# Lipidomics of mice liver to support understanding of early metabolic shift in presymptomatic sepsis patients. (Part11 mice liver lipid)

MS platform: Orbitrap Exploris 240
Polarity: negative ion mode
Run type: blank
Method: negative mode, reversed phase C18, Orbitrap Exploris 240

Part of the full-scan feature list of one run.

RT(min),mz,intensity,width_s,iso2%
13.71,249.905,3.2e4,22,-
13.71,690.844,2.7e4,5,-
13.73,520.849,2.9e4,5,-
13.73,764.782,2.8e4,15,-
13.74,313.880,2.7e4,5,-
13.75,396.891,2.6e4,14,-
13.75,355.158,2.6e4,21,-
13.76,715.573,5.3e4,3,-
13.77,1020.222,4.1e4,3,-
13.77,815.179,4.0e4,3,-
13.77,593.122,3.3e4,6,-
13.77,941.207,3.3e4,3,-
13.77,406.881,3.1e4,7,-
13.77,620.844,3.0e4,11,-
13.77,723.577,2.8e4,15,-
13.78,414.912,2.6e4,8,-
13.80,582.816,3.4e4,8,-
13.80,743.139,2.9e4,5,-
13.80,305.917,2.9e4,33,-
13.80,520.837,2.7e4,3,-
13.81,564.820,2.6e4,15,-
13.82,303.939,4.5e4,29,-
13.82,618.845,2.9e4,7,-
13.83,305.937,2.6e4,18,-
13.85,527.447,3.3e4,11,-
13.86,208.936,3.2e4,30,-
13.88,216.846,3.2e4,9,-
13.88,427.859,2.6e4,30,-
13.89,737.593,4.4e4,10,-
13.89,244.895,2.7e4,38,-
13.91,842.796,3.2e4,18,-
13.91,391.897,3.1e4,18,-
13.92,231.917,3.8e4,7,-
13.92,295.955,2.7e4,29,-
13.93,1326.170,4.6e4,3,-
13.93,1261.286,4.3e4,3,-
13.93,743.139,3.4e4,14,-
13.93,467.190,3.4e4,5,-
13.94,313.078,7.8e4,5,-
13.94,1315.295,6.7e4,3,-
